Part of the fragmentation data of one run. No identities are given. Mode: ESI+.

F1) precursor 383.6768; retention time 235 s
strong [>25%]: m/z 383.6766
weak [<25%]: m/z 107.0505 / 313.1368 / 360.6678 / 368.6691 / 369.1682 / 374.6724 / 375.1764 / 375.6688 / 376.6782

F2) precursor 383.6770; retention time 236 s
strong [>25%]: m/z 383.6765
weak [<25%]: m/z 190.0916 / 226.0995 / 229.0460 / 306.3490 / 312.1318 / 335.3934 / 368.6744 / 374.6725 / 379.0795

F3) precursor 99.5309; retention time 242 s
strong [>25%]: m/z 96.0075
weak [<25%]: m/z 79.0159 / 88.0296 / 96.0647 / 98.0273

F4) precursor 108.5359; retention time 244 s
strong [>25%]: m/z 86.0062 / 95.9992 / 96.0080
weak [<25%]: m/z 105.0117

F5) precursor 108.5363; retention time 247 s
strong [>25%]: m/z 87.0042 / 95.0126 / 96.0118
weak [<25%]: m/z 80.9891 / 88.9958 / 98.8636 / 99.0594

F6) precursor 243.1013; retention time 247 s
strong [>25%]: m/z 189.0599 / 219.0799 / 243.0987
weak [<25%]: m/z 116.0076 / 117.0698 / 159.0790 / 161.1132 / 201.0585 / 202.1013 / 227.1553

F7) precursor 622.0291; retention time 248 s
strong [>25%]: m/z 622.0334
weak [<25%]: m/z 363.1226 / 381.0936 / 435.5102 / 455.9727 / 465.1793 / 495.9980 / 513.8730 / 519.9973 / 540.0098

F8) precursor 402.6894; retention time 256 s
strong [>25%]: m/z 402.6913
weak [<25%]: m/z 130.0643 / 176.0558 / 320.8917 / 336.9964 / 339.0743 / 347.1899 / 350.6972 / 357.8979 / 386.9011

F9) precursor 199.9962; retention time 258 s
strong [>25%]: m/z 176.0141 / 176.9799 / 199.9987
weak [<25%]: m/z 152.9593 / 158.9701 / 174.9752 / 176.0397 / 177.0385 / 192.9807 / 194.9897

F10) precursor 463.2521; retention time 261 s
strong [>25%]: m/z 323.1833 / 341.1957
weak [<25%]: m/z 161.1327 / 179.1424 / 197.1526 / 209.1539 / 237.1474 / 305.1760 / 324.1881 / 359.2041

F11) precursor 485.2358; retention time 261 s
strong [>25%]: m/z 399.1985 / 485.2379
weak [<25%]: m/z 127.0372 / 368.8881 / 381.1855 / 386.8878 / 388.4522 / 400.2057 / 446.8704 / 464.8767

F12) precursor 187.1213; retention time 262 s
strong [>25%]: m/z 187.1231
weak [<25%]: m/z 92.9817 / 129.0566 / 144.9695 / 163.1155 / 163.9634 / 165.1599 / 171.9656 / 178.9998 / 181.9431

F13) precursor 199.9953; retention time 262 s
strong [>25%]: m/z 175.9712 / 176.0133 / 176.9805 / 194.9912 / 199.9951
weak [<25%]: m/z 76.9242 / 121.0661 / 158.0005 / 185.0495 / 193.9823

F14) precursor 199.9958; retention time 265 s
strong [>25%]: m/z 158.9730 / 176.0154 / 199.9968
weak [<25%]: m/z 106.9909 / 125.0016 / 145.1003 / 146.9503 / 175.9733 / 176.9787 / 195.0395

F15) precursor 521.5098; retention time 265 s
strong [>25%]: m/z 498.4966 / 507.4995 / 508.0040
weak [<25%]: m/z 278.1053 / 453.0574 / 499.4609 / 509.9983 / 510.2517 / 510.5126 / 519.0001

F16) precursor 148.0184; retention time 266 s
strong [>25%]: m/z 124.0145 / 148.0181
weak [<25%]: m/z 106.0138 / 130.0101 / 130.0847

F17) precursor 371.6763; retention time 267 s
strong [>25%]: m/z 371.6772
weak [<25%]: m/z 235.0735 / 306.1293 / 318.6610 / 318.9257 / 340.6605 / 349.6625 / 350.1629 / 354.8871 / 362.7016

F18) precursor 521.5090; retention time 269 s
strong [>25%]: m/z 498.4899 / 507.4897
weak [<25%]: m/z 223.9312 / 346.1121 / 411.4309 / 445.3889 / 468.9089 / 498.4254 / 506.8000 / 509.9108

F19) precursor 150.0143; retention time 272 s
strong [>25%]: m/z 150.0153
weak [<25%]: m/z 89.0584 / 118.0044 / 120.0476 / 122.0156 / 126.9974 / 127.9872 / 132.0031 / 133.9661 / 146.0269

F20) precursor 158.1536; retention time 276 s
strong [>25%]: m/z 125.0018 / 158.1519
weak [<25%]: m/z 102.0912 / 106.9754 / 106.9902 / 115.9579 / 128.9501 / 133.9825 / 142.9849 / 152.9940

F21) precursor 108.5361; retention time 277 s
strong [>25%]: m/z 86.0051 / 87.0020 / 96.0084 / 97.0105 / 99.0088

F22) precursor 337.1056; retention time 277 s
strong [>25%]: m/z 337.1082
weak [<25%]: m/z 175.0452 / 190.9768 / 222.0943 / 252.0772 / 269.9277 / 294.9113 / 314.9212 / 316.3103 / 318.8574

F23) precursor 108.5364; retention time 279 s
strong [>25%]: m/z 87.0028 / 88.0254 / 98.0119 / 105.0141

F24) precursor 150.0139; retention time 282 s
strong [>25%]: m/z 150.0134
weak [<25%]: m/z 104.9924 / 105.0324 / 122.0183 / 126.0265 / 127.0081 / 132.0054 / 145.9842 / 146.0236 / 146.9820

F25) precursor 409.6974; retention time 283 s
strong [>25%]: m/z 409.6972
weak [<25%]: m/z 130.0633 / 239.1474 / 363.7751 / 370.8804 / 387.8756 / 388.8985 / 395.6953 / 396.7188 / 396.8665

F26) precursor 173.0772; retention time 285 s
strong [>25%]: m/z 150.0141 / 173.0804
weak [<25%]: m/z 102.9639 / 122.0159 / 130.0110 / 134.9990 / 149.9425 / 156.9603 / 168.9694 / 170.0367

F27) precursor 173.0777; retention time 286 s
strong [>25%]: m/z 150.0125 / 173.0807
weak [<25%]: m/z 84.0917 / 129.9998 / 131.9263 / 132.0019 / 142.9802 / 149.9407 / 162.0041 / 170.0884

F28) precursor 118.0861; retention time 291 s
strong [>25%]: m/z 118.0854
weak [<25%]: m/z 86.0258

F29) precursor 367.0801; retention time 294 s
strong [>25%]: m/z 365.0971 / 365.1364 / 367.0852
weak [<25%]: m/z 192.0001 / 205.0548 / 320.8815 / 333.8818 / 344.9679 / 352.0498 / 360.8757

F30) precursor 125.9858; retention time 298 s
strong [>25%]: m/z 84.9596
weak [<25%]: m/z 102.9705 / 115.0186 / 120.9764 / 125.9835

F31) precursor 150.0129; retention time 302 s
strong [>25%]: m/z 132.0046 / 150.0119
weak [<25%]: m/z 104.0063 / 105.0312 / 107.0167 / 123.0396 / 127.0080 / 128.0187 / 134.9962 / 146.0413

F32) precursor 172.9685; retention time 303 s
strong [>25%]: m/z 150.0127
weak [<25%]: m/z 78.9969 / 115.9629 / 122.0202 / 130.0096 / 131.0115 / 132.0011 / 143.0187 / 160.0112 / 172.9696

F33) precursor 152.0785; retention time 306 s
strong [>25%]: m/z 129.0620 / 138.0652 / 152.0767
weak [<25%]: m/z 106.9989 / 108.0419 / 133.0599 / 139.8488 / 142.0752 / 143.0726 / 150.0760

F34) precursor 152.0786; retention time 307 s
strong [>25%]: m/z 116.0010 / 129.0638 / 131.0368 / 133.0583 / 134.0595 / 138.0694 / 148.0215 / 152.0784
weak [<25%]: m/z 134.9396 / 141.0118

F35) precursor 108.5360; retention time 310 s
strong [>25%]: m/z 87.0025 / 94.9854 / 95.0109 / 96.0102 / 105.0134
weak [<25%]: m/z 104.0376

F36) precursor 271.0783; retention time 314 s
strong [>25%]: m/z 204.0170 / 224.0373 / 233.0295 / 239.0481 / 241.0495 / 242.0470 / 251.0408 / 252.0522 / 257.0713 / 260.0813

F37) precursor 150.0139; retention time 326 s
strong [>25%]: m/z 150.0124
weak [<25%]: m/z 91.0566 / 110.0224 / 122.0214 / 128.0193 / 128.9823

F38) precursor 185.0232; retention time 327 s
strong [>25%]: m/z 170.0416 / 179.0454
weak [<25%]: m/z 134.9771 / 142.0479 / 152.0355 / 161.0332 / 172.0367 / 180.0175 / 182.0502 / 182.1684

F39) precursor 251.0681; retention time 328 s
strong [>25%]: m/z 251.0708
weak [<25%]: m/z 116.9905 / 134.9335 / 175.0345 / 188.0637 / 198.9301 / 210.9836 / 221.9373 / 234.9512 / 248.9502

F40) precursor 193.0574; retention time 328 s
strong [>25%]: m/z 135.0439 / 161.0371 / 170.0428 / 179.0466 / 191.0561 / 193.0604
weak [<25%]: m/z 152.0302 / 160.0231 / 172.0243 / 184.0486

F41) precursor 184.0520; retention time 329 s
strong [>25%]: m/z 97.9679 / 133.9765 / 142.0463 / 152.0306 / 159.9695 / 161.0363 / 170.0425 / 174.9785 / 179.0472 / 182.0573

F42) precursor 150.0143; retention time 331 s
strong [>25%]: m/z 150.0153
weak [<25%]: m/z 102.9714 / 125.9891 / 132.0032 / 139.0069 / 146.0301 / 147.0366

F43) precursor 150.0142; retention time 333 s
strong [>25%]: m/z 150.0139
weak [<25%]: m/z 122.0185 / 128.0251 / 132.0014 / 134.0585 / 140.0838 / 140.9453 / 145.0775 / 146.0328

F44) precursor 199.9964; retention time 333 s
strong [>25%]: m/z 194.9906 / 199.9961
weak [<25%]: m/z 153.9540 / 170.9641 / 174.9784 / 176.0121 / 176.9751 / 177.0162 / 181.9883 / 185.0498

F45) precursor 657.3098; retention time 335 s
strong [>25%]: m/z 657.3095
weak [<25%]: m/z 245.1389 / 267.1203 / 413.1785 / 453.2036 / 454.2057 / 472.1784 / 566.3154 / 574.4921 / 582.4871

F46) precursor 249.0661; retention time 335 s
strong [>25%]: m/z 158.0159 / 166.1657 / 196.0117 / 203.0170 / 209.9491 / 215.0227 / 218.7581 / 219.0379 / 229.0265 / 239.8298

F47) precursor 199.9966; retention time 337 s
strong [>25%]: m/z 158.0009 / 176.9786 / 199.9985
weak [<25%]: m/z 137.0560 / 169.0985 / 175.9662 / 176.0193 / 176.0446 / 186.0561 / 193.9815

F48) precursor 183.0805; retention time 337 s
strong [>25%]: m/z 105.0332 / 183.0778
weak [<25%]: m/z 97.9703 / 114.9999 / 133.9759 / 142.9892 / 152.0283 / 159.9668 / 164.0413 / 176.9816

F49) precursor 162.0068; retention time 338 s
strong [>25%]: m/z 107.0838 / 126.0820 / 133.9790 / 138.0385 / 138.1718 / 141.1007 / 148.1043 / 149.1178 / 151.0421 / 156.0472

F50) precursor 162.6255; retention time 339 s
strong [>25%]: m/z 81.0677 / 121.0848 / 131.0633 / 137.0590 / 141.0944 / 147.0969 / 150.1282 / 159.0080 / 159.0511 / 159.9878

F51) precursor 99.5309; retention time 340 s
strong [>25%]: m/z 87.0036 / 96.0102
weak [<25%]: m/z 90.9495 / 95.9740 / 96.8534 / 97.0294

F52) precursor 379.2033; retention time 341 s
strong [>25%]: m/z 379.2008
weak [<25%]: m/z 111.0354 / 148.0767 / 225.1036 / 230.0780 / 240.1255 / 307.9072 / 308.9094 / 326.9226 / 350.1660

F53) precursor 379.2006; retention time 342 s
strong [>25%]: m/z 379.1962
weak [<25%]: m/z 120.0464 / 278.9476 / 298.8788 / 315.9811 / 327.3755 / 338.8741 / 350.1644 / 361.8548 / 377.1210

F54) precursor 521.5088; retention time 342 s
strong [>25%]: m/z 453.9485 / 498.4890 / 507.4991 / 519.0011
weak [<25%]: m/z 273.9213 / 395.4767 / 403.8792 / 435.8366 / 476.9946 / 519.3840

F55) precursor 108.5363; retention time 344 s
strong [>25%]: m/z 77.0004 / 77.9997 / 87.0021 / 95.0102 / 95.0307 / 96.0135

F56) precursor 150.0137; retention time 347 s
strong [>25%]: m/z 105.0322 / 150.0148
weak [<25%]: m/z 85.0229 / 109.0763 / 121.0004 / 127.0326 / 131.9968 / 137.0259 / 144.9953 / 146.0308

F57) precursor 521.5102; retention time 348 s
strong [>25%]: m/z 498.4958 / 507.5076
weak [<25%]: m/z 247.9304 / 261.0922 / 367.8299 / 378.8897 / 449.3200 / 458.4781 / 497.1527 / 510.2531

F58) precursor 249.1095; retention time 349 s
strong [>25%]: m/z 249.1094
weak [<25%]: m/z 203.1603 / 207.1374 / 217.1201 / 228.0519 / 231.0980 / 234.1168 / 234.2070 / 235.9467 / 239.1695

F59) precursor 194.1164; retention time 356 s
strong [>25%]: m/z 194.1182
weak [<25%]: m/z 154.0218 / 159.0520 / 167.0657 / 170.0383 / 170.9609 / 171.0899 / 180.1173 / 182.0537 / 185.0384

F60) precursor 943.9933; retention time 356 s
strong [>25%]: m/z 943.9951
weak [<25%]: m/z 281.0014 / 408.8937 / 563.2788 / 564.8024 / 682.6313 / 697.1947 / 751.7111 / 883.6722 / 927.9405

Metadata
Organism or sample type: Citrus sinensis
Mass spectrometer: maXis 4G
Preparation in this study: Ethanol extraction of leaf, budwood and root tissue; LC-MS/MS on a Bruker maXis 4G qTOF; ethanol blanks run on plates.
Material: Leaf
Strain: Parson Brown scion
Health: Survivor
Genotype: rootstock Sour Orange
Extract: ethanol
Disease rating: 1
Setting: orchard grove
Dataset: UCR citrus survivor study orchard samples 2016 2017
